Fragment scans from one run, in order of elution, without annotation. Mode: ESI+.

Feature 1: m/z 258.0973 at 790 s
90.101, 10; 121.070, 11; 155.174, 10; 168.097, 10; 169.195, 10; 170.936, 14; 173.013, 27; 186.115, 38; 198.198, 48; 199.257, 38; 199.901, 33; 201.181, 14; 212.164, 19; 215.182, 11; 216.941, 15; 223.197, 31; 239.157, 24; 241.157, 100

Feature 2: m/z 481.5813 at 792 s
120.081, 10; 121.087, 77; 163.075, 3; 181.108, 100; 182.112, 2

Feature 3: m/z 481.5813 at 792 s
120.044, 5; 121.093, 28; 181.087, 100; 182.076, 3; 463.449, 4

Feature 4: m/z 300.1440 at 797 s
106.070, 2; 111.090, 2; 148.195, 6; 168.183, 3; 169.179, 8; 185.172, 7; 212.211, 6; 240.068, 6; 240.877, 14; 242.217, 7; 244.195, 4; 245.303, 6; 258.258, 4; 259.147, 4; 282.226, 3; 283.254, 27; 285.343, 5; 300.146, 100

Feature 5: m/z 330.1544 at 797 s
130.104, 8; 145.094, 14; 186.013, 100; 187.098, 8; 207.193, 16; 213.105, 4; 237.231, 4; 238.277, 8; 253.097, 8; 258.147, 17; 268.229, 41; 269.995, 55; 270.835, 8; 271.928, 18; 293.881, 9; 311.228, 24; 312.286, 55; 312.997, 16

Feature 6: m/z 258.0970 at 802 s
57.079, 8; 83.009, 19; 156.050, 8; 167.086, 8; 168.026, 9; 173.226, 8; 182.111, 19; 184.212, 11; 186.199, 13; 197.233, 12; 198.122, 50; 199.102, 28; 214.098, 10; 217.140, 15; 220.067, 11; 223.011, 9; 240.147, 100; 241.204, 81

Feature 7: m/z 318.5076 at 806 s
106.059, 25; 123.137, 15; 151.101, 20; 186.238, 18; 192.117, 37; 199.203, 20; 221.157, 40; 228.224, 18; 243.870, 20; 247.253, 36; 259.984, 50; 263.122, 76; 277.215, 61; 283.014, 42; 290.337, 30; 300.202, 100; 301.280, 39; 303.819, 34

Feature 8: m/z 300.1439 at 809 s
95.037, 7; 118.905, 9; 180.038, 4; 186.115, 9; 194.058, 7; 214.968, 7; 218.231, 5; 223.029, 6; 239.831, 22; 241.227, 8; 242.143, 12; 243.191, 10; 244.222, 6; 255.218, 5; 263.981, 5; 272.233, 5; 282.293, 100; 283.305, 71

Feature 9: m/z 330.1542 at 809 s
145.111, 6; 186.022, 28; 187.082, 2; 207.237, 4; 208.960, 2; 219.263, 2; 238.274, 3; 255.237, 3; 256.234, 2; 258.125, 8; 270.188, 18; 271.029, 3; 272.060, 4; 273.222, 2; 311.269, 4; 312.199, 6; 313.196, 2; 330.158, 100

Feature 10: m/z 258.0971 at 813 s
93.918, 27; 140.127, 17; 155.116, 16; 155.977, 16; 183.144, 35; 186.062, 44; 190.135, 21; 198.782, 62; 201.043, 15; 205.182, 19; 212.072, 23; 213.076, 13; 215.228, 14; 216.927, 29; 220.070, 36; 227.937, 14; 240.067, 100; 241.100, 73

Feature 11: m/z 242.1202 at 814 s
93.105, 6; 122.139, 3; 130.094, 4; 156.090, 5; 163.158, 4; 165.176, 6; 166.210, 11; 168.097, 9; 181.002, 4; 181.995, 86; 196.251, 16; 200.167, 32; 207.216, 16; 212.022, 5; 214.163, 10; 223.022, 5; 224.200, 100; 225.094, 32

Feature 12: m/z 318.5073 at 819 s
112.101, 27; 198.839, 23; 204.115, 18; 243.909, 14; 250.005, 21; 258.797, 25; 259.999, 61; 261.256, 19; 263.192, 24; 271.333, 10; 273.120, 15; 274.191, 22; 277.987, 40; 282.998, 21; 286.173, 11; 290.184, 10; 300.361, 60; 301.233, 100

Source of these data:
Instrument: LTQ Velos ETD
Preparation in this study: Modified Folch (MPLEx) extraction of 200 µL CSF; lipids reconstituted in methanol, CSH C18 UPLC, Velos-ETD Orbitrap, positive mode, HCD and CID fragmentation.
Run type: pooled QC
Method: lipidomics LC-MS/MS positive mode
Dataset: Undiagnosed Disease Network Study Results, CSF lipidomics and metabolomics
